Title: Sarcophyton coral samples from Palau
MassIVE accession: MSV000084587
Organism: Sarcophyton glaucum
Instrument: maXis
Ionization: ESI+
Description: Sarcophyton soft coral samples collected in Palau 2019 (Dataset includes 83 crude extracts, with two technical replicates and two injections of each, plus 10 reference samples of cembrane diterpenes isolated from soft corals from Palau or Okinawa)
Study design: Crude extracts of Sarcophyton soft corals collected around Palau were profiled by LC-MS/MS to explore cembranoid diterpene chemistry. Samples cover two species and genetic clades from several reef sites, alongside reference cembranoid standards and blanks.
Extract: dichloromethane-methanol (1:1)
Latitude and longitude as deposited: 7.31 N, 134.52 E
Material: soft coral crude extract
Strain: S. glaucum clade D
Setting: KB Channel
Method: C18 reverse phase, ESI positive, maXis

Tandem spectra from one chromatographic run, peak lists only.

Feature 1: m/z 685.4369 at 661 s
strong (>30%): 685.4370

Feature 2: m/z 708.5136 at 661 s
strong (>30%): 495.2625 496.2664 551.3267 552.3299 607.3905 608.3931 663.4539 664.4589
medium (5-30%): 439.1981 665.4620

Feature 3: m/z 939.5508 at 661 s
strong (>30%): 601.2278 602.2305 629.2276
medium (5-30%): 555.1913 603.2320 630.2296 631.2264 660.2460 661.2458 939.5492

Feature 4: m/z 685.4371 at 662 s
strong (>30%): 685.4370

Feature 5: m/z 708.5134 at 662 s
strong (>30%): 495.2624 551.3267 552.3299 607.3905 608.3945 663.4539 664.4583
medium (5-30%): 439.1969 496.2663 665.4603

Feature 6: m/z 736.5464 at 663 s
strong (>30%): 74.0618 736.5514
medium (5-30%): 416.3046 480.3086 551.3254 605.4460 672.5587 673.5549 733.5615 734.5604

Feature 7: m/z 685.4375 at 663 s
strong (>30%): 685.4369

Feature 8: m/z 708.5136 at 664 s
strong (>30%): 495.2630 551.3267 552.3302 607.3905 608.3932 663.4540 664.4573
medium (5-30%): 439.1979 496.2658 609.3961

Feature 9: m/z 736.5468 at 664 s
strong (>30%): 736.5561
medium (5-30%): 74.0611 416.3075 417.3102 480.3068 669.5451 672.5583 673.5463 733.5817 734.5507

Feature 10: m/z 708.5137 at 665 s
strong (>30%): 495.2635 496.2670 551.3267 552.3309 607.3914 608.3952 663.4546 664.4593
medium (5-30%): 439.1969 665.4612

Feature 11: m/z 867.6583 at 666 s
strong (>30%): 867.6586
medium (5-30%): 591.2604 592.2631
weak (<5%): 104.0764 585.3990 593.2679 796.5299 797.5315 865.6219

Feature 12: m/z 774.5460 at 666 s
strong (>30%): 163.9861 633.5265 731.5006 732.5043 772.5769 774.5511
medium (5-30%): 104.0768 120.9390 463.2159 634.5235

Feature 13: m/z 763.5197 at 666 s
strong (>30%): 101.0396
medium (5-30%): 102.0964 184.0538 559.5050 705.4797 706.4855 760.5752 760.6082 761.5774 763.5304

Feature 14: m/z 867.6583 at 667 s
strong (>30%): 867.6576
medium (5-30%): 591.2598
weak (<5%): 104.0780 585.3979 592.2640 593.2678 796.5239 797.5407 811.4600 865.6366

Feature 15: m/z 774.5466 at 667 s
strong (>30%): 104.0767 163.9852 633.5207 731.4999 732.5036 772.5763 774.5519
medium (5-30%): 307.2885 463.2241 634.5266

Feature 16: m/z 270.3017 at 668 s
strong (>30%): 186.2009 270.3015
medium (5-30%): 226.2340
weak (<5%): 81.0360 102.0976 142.1351 184.1879 187.2042 227.2387 230.1233

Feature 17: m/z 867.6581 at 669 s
strong (>30%): 867.6588
weak (<5%): 357.2029 585.3972 591.2651 592.2594 593.2837 796.5283 797.5278 865.6349 865.6779

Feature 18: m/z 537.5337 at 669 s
strong (>30%): 282.2659
medium (5-30%): 281.2830 283.2699 299.2943

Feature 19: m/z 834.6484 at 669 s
strong (>30%): 834.6481
weak (<5%): 831.6030

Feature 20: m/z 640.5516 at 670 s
strong (>30%): 640.5513
medium (5-30%): 84.9949 177.1414 297.1944 638.5345
weak (<5%): 95.0552 97.0705 144.0775 298.1961 310.3002

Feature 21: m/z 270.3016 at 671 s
strong (>30%): 270.3012
medium (5-30%): 186.2002 226.2362
weak (<5%): 83.0516 102.0982 133.0775 184.1856 230.1211 254.2330 268.2180

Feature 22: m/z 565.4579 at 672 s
strong (>30%): 565.4573
medium (5-30%): 307.1908 309.2060 563.4453
weak (<5%): 119.0581 121.0718 147.0937 159.0930 173.1129 308.1963

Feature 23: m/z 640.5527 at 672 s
strong (>30%): 640.5521
medium (5-30%): 84.9955 195.1547 297.1937 638.5331
weak (<5%): 177.1422 285.2660 295.1770 298.1952 310.3001

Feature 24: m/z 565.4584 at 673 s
strong (>30%): 565.4584
medium (5-30%): 309.2076 563.4531
weak (<5%): 107.0547 159.0932 264.2549 307.1925 310.2105 310.3018 563.3743

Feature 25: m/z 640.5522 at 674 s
strong (>30%): 640.5511
medium (5-30%): 84.9951 177.1419 195.1541 297.1936 638.5375
weak (<5%): 144.0770 207.1561 295.1776 637.5185

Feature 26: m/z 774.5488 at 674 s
strong (>30%): 104.0764 731.4997 772.5754
medium (5-30%): 132.0754 163.9847 307.2893 633.5259 634.5355 732.5071 771.5570

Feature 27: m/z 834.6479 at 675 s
strong (>30%): 834.6482
weak (<5%): 217.1004 563.4611 820.6298 821.6565 830.6456 831.1204 831.6144 832.5994 832.6630

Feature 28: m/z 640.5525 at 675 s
strong (>30%): 640.5513
medium (5-30%): 84.9952 177.1440 297.1941 637.5193 638.5360
weak (<5%): 97.0696 144.0762 295.1790 298.1958

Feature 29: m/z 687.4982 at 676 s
strong (>30%): 279.1066 685.4391 687.4971
medium (5-30%): 280.1101
weak (<5%): 626.5499

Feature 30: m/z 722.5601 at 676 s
strong (>30%): 722.5607
medium (5-30%): 104.0771 132.0752 319.1769 685.4375
weak (<5%): 86.0620 466.3138 686.4380 719.5881 720.5840

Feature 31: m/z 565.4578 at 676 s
strong (>30%): 565.4572
medium (5-30%): 264.2544
weak (<5%): 107.0547 109.0715 121.0742 149.1081 252.2530 265.2569 282.2674 309.2054

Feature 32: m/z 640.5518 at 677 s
strong (>30%): 640.5532
medium (5-30%): 84.9960 195.1542 297.1924 638.5352
weak (<5%): 97.0735 99.0129 177.1415 285.2650 637.5178

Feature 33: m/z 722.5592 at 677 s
strong (>30%): 722.5590
medium (5-30%): 104.0779 132.0759 319.1765 685.4337
weak (<5%): 178.0871 466.3087 495.2509 719.5780 720.6035

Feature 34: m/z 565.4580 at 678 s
strong (>30%): 264.2540 565.4575
medium (5-30%): 265.2581
weak (<5%): 93.0388 107.0556 147.0922 149.1093 252.2550 282.2662 309.2067

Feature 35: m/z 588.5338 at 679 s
strong (>30%): 588.5346
medium (5-30%): 107.0566 135.0898 171.0922 269.2085 331.2495 332.2542 543.4936 585.5060 586.5043

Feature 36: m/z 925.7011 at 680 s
strong (>30%): 925.6990
medium (5-30%): 625.2225 626.2279 627.2253 643.2325 644.2355 645.2316 646.2311 921.6924 922.5399

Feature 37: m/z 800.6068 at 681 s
strong (>30%): 800.6089
medium (5-30%): 104.0765 132.0756 797.5287 798.5427 798.6005
weak (<5%): 105.0801 738.4987 796.5276 797.6487

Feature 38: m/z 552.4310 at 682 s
strong (>30%): 205.1398 472.3657 550.6266
medium (5-30%): 145.0754 157.0780 161.1095 171.0942 183.0961 336.2347 459.3566

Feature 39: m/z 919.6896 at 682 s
strong (>30%): 625.2217 626.2216 643.2314 919.6886
medium (5-30%): 551.2615 627.2196 644.2335 645.2322 903.5272 917.5848

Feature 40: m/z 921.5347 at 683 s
strong (>30%): 625.2211 626.2240 627.2208 643.2318
medium (5-30%): 628.2234 642.2242 644.2359 645.2303 903.5263 921.5333

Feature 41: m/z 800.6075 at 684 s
strong (>30%): 800.6082
medium (5-30%): 104.0770 132.0751 797.5269 798.5869
weak (<5%): 105.0806 178.0846 472.3616 738.4948 796.5345

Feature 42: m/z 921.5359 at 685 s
strong (>30%): 625.2206 626.2249 627.2200 643.2306
medium (5-30%): 621.2725 628.2219 639.2824 644.2339 645.2307 919.6839

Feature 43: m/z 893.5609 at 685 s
strong (>30%): 539.2395 540.2430 893.5617
medium (5-30%): 541.2475 615.2573 616.2590
weak (<5%): 583.2361

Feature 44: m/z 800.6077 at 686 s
strong (>30%): 800.6067
medium (5-30%): 104.0765 132.0752 797.5272 798.5944
weak (<5%): 105.0823 796.5280 797.6396 798.5370 798.6591

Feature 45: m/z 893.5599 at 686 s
strong (>30%): 539.2397 540.2415
medium (5-30%): 541.2466 615.2562 616.2593 893.5579

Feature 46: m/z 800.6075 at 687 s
strong (>30%): 800.6059
medium (5-30%): 104.0764 132.0760 797.5295
weak (<5%): 105.0809 738.5027 796.5275 797.6305 798.5372 798.5963

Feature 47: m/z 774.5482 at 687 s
strong (>30%): 104.0768 731.5034 772.5751
medium (5-30%): 120.9387 132.0755 163.9851 463.2159 633.5214 634.5229 732.5049

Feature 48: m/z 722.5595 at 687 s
strong (>30%): 722.5593
medium (5-30%): 104.0767 132.0747 685.4348
weak (<5%): 133.0775 165.0722 686.4497 719.5416 719.5945 720.5506

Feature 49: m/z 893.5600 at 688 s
strong (>30%): 539.2394 540.2432
medium (5-30%): 541.2436 615.2574 616.2589 893.5598

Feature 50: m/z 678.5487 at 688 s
strong (>30%): 422.3003 678.5477
medium (5-30%): 358.2989 423.3027 614.5476 615.5525
weak (<5%): 331.2506 359.3024 424.3004 616.5596

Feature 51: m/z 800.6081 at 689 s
strong (>30%): 800.6075
medium (5-30%): 104.0769 132.0757 797.5355 798.5873
weak (<5%): 105.0794 178.0853 738.5023 797.6005 797.6503

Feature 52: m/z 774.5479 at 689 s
strong (>30%): 731.5018 772.5746
medium (5-30%): 104.0765 120.9376 132.0759 163.9852 307.2863 633.5228 634.5270 732.5073

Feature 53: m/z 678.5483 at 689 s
strong (>30%): 422.3003 678.5477
medium (5-30%): 358.2985 423.3037 614.5488 615.5529
weak (<5%): 359.3015 360.3149 424.3021

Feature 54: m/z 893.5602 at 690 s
strong (>30%): 539.2399 540.2428
medium (5-30%): 541.2446 615.2575 616.2606 893.5618

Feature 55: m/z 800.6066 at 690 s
strong (>30%): 800.6069
medium (5-30%): 104.0766 132.0750 797.5298 798.5903
weak (<5%): 178.0856 738.4990 796.5270 797.6006 797.6407

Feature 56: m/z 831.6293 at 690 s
strong (>30%): 831.6228
medium (5-30%): 828.6403 829.6392
weak (<5%): 124.0591 285.0829 342.1974 607.3519 719.4717 721.4766 766.6089

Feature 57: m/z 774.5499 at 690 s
strong (>30%): 104.0767 731.5020 772.5749
medium (5-30%): 120.9381 132.0748 163.9844 463.2171 633.5200 732.5036 771.5942

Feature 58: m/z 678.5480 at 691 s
strong (>30%): 422.3000 678.5476
medium (5-30%): 358.2993 359.3036 423.3031 614.5490 615.5518
weak (<5%): 360.3100 424.3036

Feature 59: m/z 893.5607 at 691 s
strong (>30%): 539.2400 540.2427
medium (5-30%): 541.2458 615.2571 616.2617 893.5592

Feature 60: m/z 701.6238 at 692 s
strong (>30%): 108.0178 336.3161 400.3178
medium (5-30%): 337.3188 382.3058 401.3214 402.3185

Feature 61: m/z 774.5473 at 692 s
strong (>30%): 731.5008 772.5786
medium (5-30%): 104.0770 120.9388 132.0751 163.9854 633.5189 634.5278 732.5046 733.5078

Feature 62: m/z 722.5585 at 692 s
strong (>30%): 722.5584
medium (5-30%): 104.0762 132.0756 685.4377 719.5591 720.5671
weak (<5%): 105.0858 178.0853 196.0762 438.2949

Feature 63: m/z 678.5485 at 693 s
strong (>30%): 422.3004 678.5477
medium (5-30%): 358.2996 359.3032 423.3036 614.5484 615.5518
weak (<5%): 136.0473 360.3134 424.3004

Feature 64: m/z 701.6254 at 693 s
strong (>30%): 336.3162 400.3170
medium (5-30%): 108.0186 293.1213 337.3189 382.3063 401.3221
weak (<5%): 698.5845

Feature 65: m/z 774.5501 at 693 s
strong (>30%): 104.0765 163.9852 731.5028 772.5741
medium (5-30%): 120.9379 132.0749 196.0743 307.2887 633.5234 732.5042

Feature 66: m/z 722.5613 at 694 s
strong (>30%): 722.5609
medium (5-30%): 104.0767 132.0755 685.4418 719.5620 720.5618
weak (<5%): 105.0785 178.0878 196.0733 491.3629

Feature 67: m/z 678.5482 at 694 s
strong (>30%): 422.3004 678.5483
medium (5-30%): 358.3000 359.3040 423.3032 614.5477 615.5522
weak (<5%): 360.3131 424.3016

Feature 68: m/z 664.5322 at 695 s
strong (>30%): 408.2824 664.5331
medium (5-30%): 344.2815 409.2899 600.5321 601.5396 603.4576
weak (<5%): 136.0472 345.2881 662.5029

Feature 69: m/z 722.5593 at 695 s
strong (>30%): 722.5599
medium (5-30%): 104.0776 132.0754 685.4372 719.5486
weak (<5%): 178.0844 438.2986 472.3623 720.5027 720.5645

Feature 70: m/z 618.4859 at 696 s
strong (>30%): 210.0912 618.4852
medium (5-30%): 211.0949 477.9869 540.0042 615.5786 616.5764

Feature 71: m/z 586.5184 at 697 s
strong (>30%): 584.5023
medium (5-30%): 107.0586 145.0782 146.0791 149.0738 161.1085 173.1137 269.2162 285.2093 328.2531

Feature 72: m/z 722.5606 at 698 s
strong (>30%): 722.5617
medium (5-30%): 104.0761 132.0752 438.2923 685.4370 719.5434 720.5471
weak (<5%): 178.0861 463.2957 658.5747

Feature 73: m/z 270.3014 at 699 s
strong (>30%): 186.2000 270.3017
medium (5-30%): 226.2355
weak (<5%): 82.0299 83.0522 97.0704 102.0973 125.1050 187.2045 227.2354

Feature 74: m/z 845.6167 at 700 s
strong (>30%): 845.6176
medium (5-30%): 279.0718 297.0838 785.5912 842.6527 843.6624
weak (<5%): 235.0802 733.4893 734.4974 786.5981

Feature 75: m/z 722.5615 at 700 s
strong (>30%): 719.5440 722.5624
medium (5-30%): 104.0767 132.0768 463.2958 590.5448 685.4332 720.5470
weak (<5%): 169.0266 438.3012

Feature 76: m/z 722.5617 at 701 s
strong (>30%): 722.5587
medium (5-30%): 104.0767 132.0759 590.5494 685.4416 719.5436 720.5475
weak (<5%): 438.2944 463.2990 658.5744

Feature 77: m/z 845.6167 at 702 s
strong (>30%): 845.6179
medium (5-30%): 279.0726 297.0841 733.4927 785.5982 842.6512 843.6552
weak (<5%): 207.0835 673.4683 786.5945

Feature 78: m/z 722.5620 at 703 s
strong (>30%): 722.5609
medium (5-30%): 104.0768 132.0753 685.4380 719.5327 720.5645
weak (<5%): 311.1345 374.2923 438.2985 658.5688

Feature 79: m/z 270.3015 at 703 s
strong (>30%): 270.3017
medium (5-30%): 184.1886 186.2007 226.2353 227.2378 230.1203
weak (<5%): 83.0531 102.0999 187.2077 268.2455

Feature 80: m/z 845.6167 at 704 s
strong (>30%): 845.6174
medium (5-30%): 279.0736 297.0857 785.5961 842.6542 843.6559
weak (<5%): 207.0809 251.0776 673.4666 733.4931

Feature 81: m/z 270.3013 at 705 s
strong (>30%): 270.3008
medium (5-30%): 186.2013 226.2349 227.2413
weak (<5%): 97.0698 102.0975 187.2079 204.0392 268.2547

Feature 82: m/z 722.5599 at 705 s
strong (>30%): 722.5597
medium (5-30%): 104.0763 132.0764 685.4371
weak (<5%): 178.0867 438.3039 719.5190 719.5645 720.5315 720.6216

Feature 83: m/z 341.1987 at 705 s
strong (>30%): 341.1974
medium (5-30%): 205.9891 280.2499 284.1988 296.3221 297.3179 339.1801

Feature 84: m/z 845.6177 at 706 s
strong (>30%): 845.6164
medium (5-30%): 279.0712 297.0857 785.5946
weak (<5%): 233.0662 280.0771 733.4921 786.5956 842.6525 843.6567

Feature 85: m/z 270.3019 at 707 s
strong (>30%): 186.2014 270.3006
medium (5-30%): 226.2369 268.2464
weak (<5%): 81.0355 102.0993 155.0637 184.1869 227.2397 230.1317

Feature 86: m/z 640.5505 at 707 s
strong (>30%): 640.5519
medium (5-30%): 84.9952 177.1401 195.1548 297.1933 298.1965 638.5367
weak (<5%): 99.0130 109.0704 285.2661

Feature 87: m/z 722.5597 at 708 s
strong (>30%): 722.5593
medium (5-30%): 104.0768 132.0751 685.4343
weak (<5%): 178.0863 658.5768 659.5959 719.5421 719.5920 720.5648

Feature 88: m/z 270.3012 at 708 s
strong (>30%): 270.3023
medium (5-30%): 186.2009 187.2031 226.2348 227.2388
weak (<5%): 83.0522 102.0958 158.1667 230.1158 268.2497

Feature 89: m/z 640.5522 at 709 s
strong (>30%): 640.5510
medium (5-30%): 84.9953 177.1412 195.1560 297.1923 637.5431 638.5409
weak (<5%): 97.0680 109.0714 298.1967

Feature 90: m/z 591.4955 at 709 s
strong (>30%): 335.2460 591.4932
medium (5-30%): 336.2514 363.2786 588.5510 589.5558
weak (<5%): 307.1851 320.2301 589.4099 589.5112

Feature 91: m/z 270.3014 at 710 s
strong (>30%): 270.3014
medium (5-30%): 186.2013 226.2358
weak (<5%): 102.0979 184.1842 187.2054 212.0859 227.2391 254.2286 268.2473

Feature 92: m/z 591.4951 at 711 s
strong (>30%): 335.2455 591.4936
medium (5-30%): 336.2488 588.5470 589.4200
weak (<5%): 589.3811

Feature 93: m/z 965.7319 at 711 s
strong (>30%): 965.7332
weak (<5%): 309.2697 311.2725 539.2231 540.2477 616.2561 797.5597 894.5704 961.7845

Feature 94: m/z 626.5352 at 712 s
strong (>30%): 623.0295 626.5360
medium (5-30%): 84.9958 99.0136 311.2110 624.0381 624.5141
weak (<5%): 95.0539 259.1134 623.3754

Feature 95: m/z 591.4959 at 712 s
strong (>30%): 335.2460 591.4941
medium (5-30%): 336.2470 588.5458
weak (<5%): 337.2589 589.3727 589.4205 589.5518

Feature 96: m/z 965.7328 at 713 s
strong (>30%): 965.7322
weak (<5%): 309.2715 310.2699 311.2718 539.2401 540.2474 616.2731 621.2357 894.5681 963.6857

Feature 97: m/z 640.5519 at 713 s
strong (>30%): 640.5516
medium (5-30%): 84.9949 177.1430 195.1553 297.1941 637.5383 638.5364
weak (<5%): 144.0777 295.1752 637.5850

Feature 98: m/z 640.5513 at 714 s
strong (>30%): 297.1939 638.5381 640.5518
medium (5-30%): 84.9954 99.0127 177.1423 298.1991 637.5413
weak (<5%): 195.1533 295.1794

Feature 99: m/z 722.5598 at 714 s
strong (>30%): 722.5610
medium (5-30%): 104.0769 132.0753 685.4337
weak (<5%): 178.0856 466.3182 686.4402 719.5730 720.5609 720.5891

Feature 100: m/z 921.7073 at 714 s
strong (>30%): 921.7062
medium (5-30%): 621.2667 622.2732 639.2819 640.2869 918.5839 919.5936
weak (<5%): 579.2555 645.2681 900.5726
